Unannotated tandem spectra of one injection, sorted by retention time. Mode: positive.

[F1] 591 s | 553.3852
# m/e	RA [%]
553.384	100
551.356	17
550.630	9
551.330	9
551.625	8
262.252	7
550.441	7
250.924	6
532.516	6
544.864	6
545.399	6
533.521	6
540.497	6
159.136	6
229.155	6
465.240	6
157.096	6
493.551	5
265.314	5
329.163	5
528.005	5
291.296	5

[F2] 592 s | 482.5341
# m/e	RA [%]
480.549	100
482.529	91
258.280	14
255.288	13
254.294	10
466.353	9
303.943	9
266.956	8
240.270	8
420.313	8
439.366	8
479.535	8
155.028	8
431.414	8
111.043	7
384.133	7
465.518	7
228.267	7
259.126	7
467.452	7
113.053	7
265.956	7

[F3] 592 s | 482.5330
# m/e	RA [%]
482.529	100
480.549	95
254.290	10
464.519	8
431.719	6
443.723	6
390.198	6
371.185	6
440.421	6
203.084	5
218.073	5
228.267	5
426.256	5
301.118	5
289.220	5
472.834	5
107.051	5
465.515	4
466.456	4
220.945	4
348.789	4
480.742	4

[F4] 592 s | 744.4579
# m/e	RA [%]
744.449	100
497.308	35
569.328	34
301.089	25
625.390	23
413.216	19
373.108	17
329.117	14
165.059	14
570.329	14
158.960	13
742.494	11
460.722	11
483.544	11
443.179	10
139.114	10
509.475	10
315.108	10
697.440	9
209.061	9
213.120	9
308.218	9

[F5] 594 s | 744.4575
# m/e	RA [%]
744.450	100
569.326	37
497.309	25
373.114	21
489.400	20
293.177	19
443.222	18
625.393	15
639.408	14
742.504	13
413.218	13
427.224	13
223.093	12
352.258	12
641.420	12
741.490	12
571.325	11
611.388	11
626.393	11
633.476	11
357.145	11
301.090	10

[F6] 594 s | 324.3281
# m/e	RA [%]
324.324	100
238.156	8
220.874	8
322.192	7
285.275	7
279.030	6
243.896	6
286.310	6
223.136	6
245.144	6
139.131	5
306.315	5

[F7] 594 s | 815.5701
# m/e	RA [%]
815.559	100
813.546	42
811.544	14
226.947	13
745.443	12
625.418	12
210.167	8
589.270	8
461.278	8
147.076	8
269.025	8
812.572	8
271.138	8
337.856	8
239.146	8
429.287	7
705.341	7
705.484	7
410.178	7
397.267	7
423.259	7
665.307	7

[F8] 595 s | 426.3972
# m/e	RA [%]
426.394	100
409.383	17
361.200	10
226.956	10
424.410	10
308.163	9
292.132	9
167.016	9
408.439	9
323.160	8
347.990	8
278.199	8
292.918	8
385.226	8
383.123	8
357.145	7
192.108	7
288.926	6
351.302	5

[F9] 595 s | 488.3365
# m/e	RA [%]
488.329	100
485.546	13
486.493	12
485.351	10
486.819	10
478.755	9
485.783	9
442.186	8
483.317	8
286.903	8
196.979	8
230.002	8
266.086	8
397.842	8
477.341	8
486.415	8
273.075	8
418.878	8
429.361	8
468.327	8
229.143	7
375.276	7

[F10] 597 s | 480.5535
# m/e	RA [%]
480.549	100
256.305	11
258.280	7
257.307	6
385.144	6
213.844	6
476.346	5
240.266	5
138.058	5
166.053	5
477.357	5
436.176	5
463.234	5
376.283	5
397.727	5
420.350	5
444.478	5
127.147	5
420.313	5
453.723	5
226.946	4
282.317	4

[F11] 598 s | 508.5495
# m/e	RA [%]
492.553	100
184.119	95
284.290	91
506.374	84
497.051	82
506.591	82
134.072	70
374.890	68
285.296	63
133.101	62
168.041	62
329.246	61
270.306	59
217.962	57
251.120	57
257.264	57
170.096	56
256.296	56
293.126	56
306.899	56
282.314	54
114.128	52

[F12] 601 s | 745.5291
# m/e	RA [%]
681.496	100
743.506	94
743.442	85
472.896	83
742.485	77
151.078	74
179.091	64
265.197	63
429.885	61
466.539	61
177.054	57
181.198	57
190.126	57
743.850	57
248.098	56
156.989	55
648.770	55
239.167	54
742.716	52
249.177	51
283.067	51
709.377	51

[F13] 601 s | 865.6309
# m/e	RA [%]
865.622	100
863.512	14
863.576	10
573.770	10
353.817	9
448.178	9
686.411	9
796.813	9
537.272	8
306.885	8
432.195	8
862.471	7
863.636	7
387.138	7
575.330	7
592.812	7
599.440	7
681.425	7
303.094	7
363.287	7
609.362	7
747.529	7

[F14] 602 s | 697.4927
# m/e	RA [%]
697.484	100
561.497	14
630.470	14
560.494	10
159.045	8
179.107	7
447.373	7
683.338	7
636.184	7
292.217	6
121.099	6
427.269	6
430.908	6
517.344	6
287.264	6
288.913	6
324.081	6
351.239	6
627.181	6
227.018	6
230.069	5
632.493	5

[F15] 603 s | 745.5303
# m/e	RA [%]
745.521	100
211.112	15
741.505	15
742.505	11
206.087	10
272.953	10
470.198	9
728.762	9
599.971	9
246.133	9
494.560	9
503.143	9
542.359	9
576.261	8
654.332	8
708.484	8
393.251	8
674.916	8
141.128	8
193.122	8
669.493	8
678.571	8

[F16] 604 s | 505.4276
# m/e	RA [%]
505.421	100
184.884	64
184.903	55
264.271	52
502.346	50
320.865	48
284.295	47
256.264	46
373.204	45
456.707	43
346.777	42
367.174	42
185.884	42
298.307	42
489.342	42
271.315	41
461.393	41
244.954	39
225.145	38
420.047	38
503.242	38
149.147	37

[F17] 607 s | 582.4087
# m/e	RA [%]
582.401	100
413.268	10
249.146	8
240.906	8
482.547	8
514.392	7
580.449	7
135.113	7
226.949	7
248.211	7
503.402	7
562.494	6
313.277	6
176.107	6
571.322	6
208.966	6
544.186	6
580.200	6
158.962	6
243.182	6
308.893	6
548.484	6

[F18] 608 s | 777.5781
# m/e	RA [%]
777.573	100
305.167	14
348.232	11
177.091	10
328.181	10
431.314	10
745.604	9
342.219	9
273.139	9
458.402	9
495.282	9
625.453	9
774.499	8
226.951	8
308.898	8
756.518	8
428.162	7
447.273	7
489.343	7
387.174	7
393.314	7
443.363	7

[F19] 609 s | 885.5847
# m/e	RA [%]
495.299	100
496.304	51
413.265	33
494.564	29
414.268	13
885.579	12
497.296	7
495.568	7
226.954	6
575.252	5
411.470	5
882.588	5
304.165	4
587.292	4
158.963	4
881.605	4
410.468	4
217.190	3
413.086	3
521.253	3
133.085	3
553.375	3

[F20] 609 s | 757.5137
# m/e	RA [%]
757.506	100
502.264	12
226.950	11
497.311	10
501.266	10
725.467	7
755.495	7
710.075	7
418.984	7
313.263	6
626.440	6
737.567	6
755.570	6
690.489	6
169.087	6
624.498	6
392.218	6
257.179	5
285.210	5
501.331	5
285.170	5
352.893	5

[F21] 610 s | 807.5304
# m/e	RA [%]
807.523	100
551.281	17
497.301	15
413.264	14
414.272	10
498.312	7
552.283	7
333.196	5
158.965	5
200.949	5
805.517	4
239.238	4
313.270	4
557.310	3
314.275	3
499.300	3
360.338	3
337.274	3
371.170	3
695.229	3
285.698	3
305.252	3

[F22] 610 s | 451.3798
# m/e	RA [%]
451.374	100
413.266	26
256.267	5
313.154	5
175.113	5
249.105	5
389.165	4
129.050	4
449.215	4
246.077	4
215.939	4
371.154	4
165.824	4
448.350	4
413.341	4
245.933	3
259.017	3
414.266	3

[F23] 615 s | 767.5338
# m/e	RA [%]
767.525	100
765.508	47
226.950	40
539.323	27
566.888	17
498.903	17
634.873	14
430.915	14
313.283	13
540.328	13
275.201	12
764.529	11
158.961	11
349.239	10
346.214	9
605.466	9
761.880	8
154.973	8
285.267	8
546.240	8
263.127	8
762.292	8

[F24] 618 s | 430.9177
# m/e	RA [%]
226.951	100
428.230	14
428.294	11
429.172	11
158.965	10
90.979	9
165.095	9
429.318	8
160.966	8
205.927	8
327.140	8
376.754	8
375.264	8
381.205	7
236.987	7
429.221	7
122.056	7
277.174	7
182.901	6
291.204	6
429.403	6
313.262	6

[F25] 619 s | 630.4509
# m/e	RA [%]
630.444	100
598.423	10
302.140	8
362.914	8
210.112	8
171.068	7
220.103	6
152.078	6
561.508	6
627.385	6
235.131	6
276.238	6
206.070	6
560.496	6
626.418	6
158.962	6
415.228	6
415.309	6
508.393	6
226.950	5
350.173	5
474.337	5

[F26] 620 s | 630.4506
# m/e	RA [%]
630.444	100
430.916	14
334.180	12
362.923	12
320.151	9
628.394	8
598.409	8
498.904	8
278.111	8
226.949	8
560.495	7
530.528	7
302.140	6
151.083	5
599.418	5
297.177	5
367.025	5
263.115	5
627.468	5
139.034	5
335.176	5
220.936	5

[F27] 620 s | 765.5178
# m/e	RA [%]
765.510	100
469.277	18
763.513	9
470.284	8
538.318	7
761.553	6
537.304	6
752.904	6
95.088	6
498.908	6
345.256	6
560.877	6
539.320	5
763.390	5
311.213	5
430.913	5
263.230	5
728.015	5
731.004	5
158.966	5
391.253	5
145.066	5

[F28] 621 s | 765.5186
# m/e	RA [%]
765.511	100
537.306	7
763.504	6
469.274	6
319.219	6
430.918	6
538.298	4
498.907	4
338.914	3
427.281	3
393.275	3
474.992	3
762.974	3
212.238	3
529.244	3
203.101	2
437.236	2
455.356	2
729.030	2
158.963	2
285.243	2
148.070	2

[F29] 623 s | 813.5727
# m/e	RA [%]
813.566	100
811.550	51
810.530	15
497.310	11
557.320	9
362.925	8
430.915	8
669.424	8
655.399	7
175.131	7
216.158	7
312.274	7
303.187	7
541.812	7
641.350	7
189.094	7
262.188	7
226.958	6
675.738	6
767.632	6
313.316	6
437.149	6

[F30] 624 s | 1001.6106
# m/e	RA [%]
1001.599	100
494.559	16
869.551	9
870.556	9
495.569	9
430.905	6
688.143	6
563.320	5
362.928	5
522.592	5
313.273	5
226.948	5
629.352	5
379.242	4
506.049	4
511.296	4
572.093	4
734.575	4
378.897	4
497.565	4
239.238	4
373.697	4

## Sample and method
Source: Cyanobacteria
Instrument: maXis
Preparation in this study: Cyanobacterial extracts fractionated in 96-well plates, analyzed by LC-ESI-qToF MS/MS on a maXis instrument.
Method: LC-ESI-qToF MS/MS, maXis
Data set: Cyanobacteria
